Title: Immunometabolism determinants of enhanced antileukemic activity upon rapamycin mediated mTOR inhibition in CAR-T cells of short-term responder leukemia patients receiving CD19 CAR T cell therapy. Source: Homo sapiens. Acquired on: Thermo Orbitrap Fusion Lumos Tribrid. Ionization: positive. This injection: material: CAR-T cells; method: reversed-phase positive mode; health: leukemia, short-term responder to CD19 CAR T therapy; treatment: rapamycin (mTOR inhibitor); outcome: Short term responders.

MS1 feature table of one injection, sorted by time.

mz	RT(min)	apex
151.148	15.15	6.6e5
406.280	15.15	6.0e5
437.215	15.15	4.8e5
419.352	15.15	4.6e5
137.060	15.15	4.4e5
336.326	15.16	9.8e5
440.374	15.17	7.8e5
405.336	15.17	7.2e5
309.279	15.17	6.4e5
327.217	15.17	6.4e5
355.284	15.17	5.7e5
167.055	15.18	1.8e6
485.112	15.18	1.5e6
225.061	15.18	1.0e6
363.311	15.18	9.0e5
549.416	15.18	4.6e5
777.234	15.18	4.5e5
224.063	15.19	1.4e6
319.284	15.19	1.0e6
336.311	15.19	8.6e5
402.358	15.19	8.1e5
225.043	15.19	8.1e5
514.410	15.19	7.6e5
147.117	15.19	6.6e5
365.195	15.19	5.8e5
336.238	15.19	5.7e5
194.118	15.19	5.7e5
474.270	15.19	5.3e5
430.317	15.19	4.8e5
194.154	15.19	4.7e5
144.986	15.19	4.5e5
276.181	15.19	4.5e5
499.289	15.19	4.3e5
407.279	15.19	4.0e5
802.595	15.20	1.9e6
214.253	15.20	6.7e5
437.256	15.20	6.1e5
557.293	15.20	6.1e5
430.353	15.20	5.8e5
361.310	15.20	5.3e5
508.312	15.20	5.2e5
207.102	15.20	4.1e5
327.142	15.21	6.6e5
229.236	15.21	4.9e5
399.238	15.21	4.8e5
295.116	15.21	4.2e5
279.159	15.22	6.8e5
550.322	15.22	5.6e5
115.964	15.22	4.7e5
349.310	15.23	1.0e6
790.588	15.23	1.0e6
412.379	15.23	7.1e5
402.322	15.23	5.3e5
402.285	15.23	5.2e5
461.362	15.23	4.6e5
323.258	15.23	4.5e5
405.266	15.24	7.0e5
520.312	15.24	6.1e5
834.612	15.24	5.9e5
485.273	15.24	5.4e5
497.236	15.24	4.7e5
359.206	15.24	4.3e5
776.232	15.25	6.7e5
496.312	15.25	5.5e5
328.212	15.25	5.4e5
265.216	15.25	4.9e5
313.201	15.25	4.8e5
530.405	15.25	4.6e5
464.249	15.25	4.6e5
414.358	15.25	4.5e5
384.347	15.26	1.9e6
352.321	15.26	1.5e6
667.176	15.26	1.4e6
267.121	15.26	5.2e5
746.563	15.27	1.8e6
651.145	15.27	8.4e5
531.276	15.27	6.2e5
707.170	15.27	5.8e5
532.312	15.27	4.7e5
467.373	15.27	4.6e5
467.302	15.27	4.4e5
674.462	15.28	9.1e5
480.280	15.28	6.8e5
456.280	15.28	5.1e5
217.105	15.28	4.8e5
374.290	15.28	4.7e5
293.212	15.28	4.0e5
367.321	15.29	1.0e6
430.244	15.29	6.3e5
498.416	15.29	5.3e5
161.132	15.30	7.4e5
586.467	15.30	4.5e5
194.118	15.30	4.3e5
419.315	15.30	4.1e5
407.352	15.31	6.6e5
315.180	15.31	6.6e5
383.168	15.31	5.5e5
342.300	15.31	5.2e5
154.086	15.31	5.0e5
192.102	15.31	4.4e5
581.243	15.32	1.9e6
444.296	15.32	6.8e5
287.149	15.32	5.8e5
375.326	15.32	5.7e5
263.164	15.32	5.4e5
529.262	15.32	5.3e5
393.337	15.33	1.1e6
149.608	15.33	1.1e6
411.347	15.33	1.0e6
433.330	15.33	7.1e5
169.122	15.33	5.6e5
515.283	15.33	5.3e5
556.458	15.33	4.8e5
737.547	15.33	4.5e5
251.164	15.34	1.2e6
225.149	15.34	5.2e5
477.394	15.34	4.5e5
510.436	15.35	8.7e5
242.248	15.35	7.1e5
366.212	15.35	6.3e5
444.259	15.35	5.5e5
167.070	15.35	4.6e5
211.133	15.36	1.5e6
149.621	15.36	9.4e5
736.543	15.36	8.5e5
435.347	15.36	7.1e5
343.211	15.36	6.7e5
197.154	15.36	5.5e5
470.260	15.36	5.2e5
191.179	15.36	4.9e5
143.959	15.36	4.8e5
649.401	15.36	4.4e5
443.334	15.37	1.2e6
466.410	15.37	9.9e5
785.546	15.37	8.6e5
283.175	15.37	7.4e5
311.222	15.37	7.3e5
423.275	15.37	5.5e5
530.442	15.37	4.6e5
149.615	15.38	1.6e6
151.097	15.38	1.4e6
165.113	15.38	1.2e6
422.384	15.38	1.1e6
355.283	15.38	9.4e5
149.602	15.38	9.0e5
399.308	15.38	8.2e5
628.195	15.38	8.2e5
552.336	15.38	6.8e5
223.169	15.38	6.5e5
402.322	15.38	6.2e5
207.018	15.38	5.8e5
452.285	15.38	5.2e5
549.416	15.38	4.6e5
195.123	15.39	1.8e6
685.435	15.39	1.7e6
682.487	15.39	1.5e6
421.353	15.39	6.5e5
446.239	15.39	4.7e5
427.303	15.40	2.0e6
387.311	15.40	1.8e6
421.368	15.40	1.4e6
377.326	15.40	1.3e6
551.328	15.40	1.0e6
596.138	15.40	7.3e5
378.358	15.40	6.6e5
481.241	15.40	6.4e5
467.302	15.40	5.9e5
456.369	15.40	5.4e5
502.302	15.40	5.2e5
515.246	15.40	4.5e5
163.148	15.40	4.2e5
350.327	15.41	1.7e6
239.149	15.41	1.1e6
658.206	15.41	8.1e5
777.233	15.41	7.2e5
279.159	15.41	7.2e5
191.107	15.41	6.5e5
313.274	15.41	5.5e5
122.104	15.41	5.5e5
284.911	15.41	5.5e5
405.336	15.41	5.2e5
541.299	15.41	5.2e5
415.233	15.41	5.1e5
309.279	15.41	5.0e5
460.255	15.41	4.3e5
371.168	15.41	3.9e5
686.439	15.42	9.0e5
632.172	15.42	7.8e5
147.117	15.42	7.1e5
322.078	15.42	4.6e5
427.269	15.42	4.6e5
784.543	15.43	1.3e6
396.223	15.43	1.2e6
281.051	15.43	6.5e5
542.442	15.43	5.9e5
518.333	15.43	4.8e5
500.431	15.44	1.1e6
372.102	15.44	6.6e5
365.342	15.44	5.7e5
420.223	15.44	5.2e5
595.137	15.45	1.1e6
327.217	15.45	5.7e5
472.400	15.46	9.4e5
279.232	15.46	6.7e5
437.363	15.46	6.4e5
582.545	15.46	5.1e5
185.117	15.46	4.6e5
315.253	15.47	1.3e6
422.239	15.47	9.8e5
668.619	15.47	6.6e5
137.132	15.47	6.2e5
474.270	15.47	5.9e5
138.995	15.47	4.8e5
759.574	15.47	4.8e5
706.496	15.48	1.3e6
777.233	15.48	6.4e5
307.153	15.48	5.6e5
165.127	15.48	5.4e5
443.263	15.48	5.3e5
498.416	15.48	5.2e5
368.228	15.48	4.7e5
454.389	15.49	8.0e5
536.343	15.49	6.5e5
540.498	15.49	6.1e5
347.225	15.49	5.9e5
115.964	15.49	5.2e5
416.337	15.49	4.7e5
398.363	15.50	1.8e6
550.629	15.50	7.1e5
101.060	15.50	7.1e5
167.070	15.50	5.4e5
436.291	15.50	4.8e5
1072.306	15.51	1.7e6
405.266	15.51	7.4e5
243.123	15.51	6.0e5
1073.307	15.52	1.9e6
177.127	15.52	1.5e6
123.117	15.52	1.4e6
140.996	15.52	1.0e6
512.432	15.52	8.0e5
458.384	15.52	6.7e5
528.426	15.52	6.4e5
277.180	15.52	6.3e5
458.275	15.52	6.3e5
467.302	15.52	5.9e5
512.307	15.52	5.8e5
161.096	15.52	5.8e5
486.416	15.52	5.1e5
349.310	15.52	5.0e5
167.107	15.53	1.6e6
325.201	15.53	1.6e6
476.285	15.53	1.4e6
125.060	15.53	1.3e6
125.096	15.53	1.1e6
149.096	15.53	9.2e5
338.217	15.53	8.5e5
207.138	15.53	8.1e5
127.075	15.53	7.4e5
149.132	15.53	6.0e5
169.122	15.53	5.9e5
267.195	15.53	5.7e5
1148.324	15.53	5.6e5
364.329	15.53	5.5e5
468.280	15.53	5.5e5
359.206	15.53	5.2e5
138.099	15.53	4.6e5
295.116	15.53	4.4e5
284.911	15.53	4.3e5
222.149	15.56	1.3e6
151.087	15.56	1.1e6
432.296	15.56	1.1e6
452.249	15.56	9.8e5
113.017	15.56	9.5e5
413.216	15.56	5.4e5
342.300	15.56	5.0e5
480.317	15.56	4.2e5
878.282	15.57	1.3e6
352.197	15.57	1.1e6
452.286	15.57	7.2e5
471.220	15.57	6.6e5
400.269	15.57	5.4e5
321.279	15.57	5.3e5
490.265	15.57	5.0e5
803.599	15.58	1.1e6
1075.304	15.58	9.7e5
215.128	15.58	8.2e5
406.207	15.58	5.6e5
679.447	15.58	5.5e5
139.112	15.59	1.6e6
409.201	15.59	1.3e6
239.164	15.59	9.7e5
143.959	15.59	6.4e5
101.509	15.59	5.8e5
427.270	15.59	5.7e5
200.237	15.59	5.5e5
716.552	15.60	1.3e6
478.265	15.60	6.1e5
111.522	15.60	1.1e6
219.138	15.60	8.8e5
339.217	15.60	6.8e5
141.959	15.61	1.7e6
165.091	15.61	1.7e6
394.244	15.61	1.5e6
113.060	15.61	1.3e6
510.291	15.61	8.0e5
287.149	15.61	5.9e5
488.322	15.61	5.5e5
330.161	15.61	5.3e5
166.086	15.61	4.5e5
153.091	15.62	1.9e6
406.244	15.62	1.8e6
227.128	15.62	1.3e6
492.280	15.62	1.0e6
109.101	15.62	1.0e6
133.101	15.62	9.8e5
135.080	15.62	9.5e5
299.186	15.62	8.1e5
214.253	15.62	7.9e5
455.265	15.62	7.6e5
205.122	15.62	7.4e5
223.169	15.62	7.2e5
136.021	15.62	6.0e5
250.144	15.62	5.5e5
306.191	15.63	2.0e6
360.238	15.63	2.0e6
348.202	15.63	2.0e6
181.122	15.63	1.3e6
209.117	15.63	1.3e6
330.191	15.63	1.1e6
522.327	15.63	1.0e6
223.133	15.63	1.0e6
249.149	15.63	7.9e5
397.222	15.63	7.2e5
437.256	15.63	7.2e5
502.337	15.63	6.4e5
111.044	15.63	5.4e5
1149.321	15.63	5.3e5
304.176	15.64	1.9e6
186.981	15.64	1.9e6
155.107	15.64	1.8e6
478.301	15.64	1.6e6
434.275	15.64	1.5e6
285.170	15.64	1.2e6
260.149	15.64	1.0e6
225.112	15.64	9.3e5
513.267	15.64	8.2e5
445.241	15.64	7.3e5
532.311	15.64	7.2e5
515.283	15.64	7.1e5
453.210	15.64	6.9e5
355.211	15.64	6.9e5
483.296	15.64	6.7e5
453.248	15.64	6.7e5
401.178	15.64	6.6e5
366.212	15.64	6.4e5
271.190	15.64	6.0e5
536.343	15.64	5.8e5
496.311	15.64	5.8e5
457.204	15.64	5.3e5
170.118	15.64	5.3e5
342.227	15.64	5.1e5
675.545	15.64	5.0e5
378.212	15.65	2.0e6
193.122	15.65	1.8e6
358.222	15.65	1.4e6
466.301	15.65	1.3e6
482.296	15.65	9.8e5
283.190	15.65	8.9e5
299.149	15.65	8.7e5
372.238	15.65	8.7e5
217.105	15.65	8.2e5
343.211	15.65	7.7e5
511.252	15.65	6.1e5
371.206	15.65	6.0e5
524.307	15.65	5.7e5
203.220	15.65	5.7e5
426.233	15.65	5.6e5
459.257	15.65	4.7e5
197.154	15.65	4.4e5
235.133	15.66	1.6e6
171.102	15.66	1.1e6
353.234	15.66	1.0e6
359.244	15.66	9.0e5
534.327	15.66	8.4e5
477.230	15.66	7.8e5
423.200	15.66	7.5e5
423.237	15.66	7.3e5
279.159	15.66	6.9e5
293.137	15.66	6.8e5
474.270	15.66	6.6e5
153.055	15.66	6.3e5
531.278	15.66	5.9e5
559.309	15.66	5.6e5
265.180	15.66	5.1e5
484.311	15.66	5.0e5
123.093	15.66	4.8e5
115.075	15.67	1.7e6
422.275	15.67	1.5e6
462.306	15.67	1.2e6
462.270	15.67	1.1e6
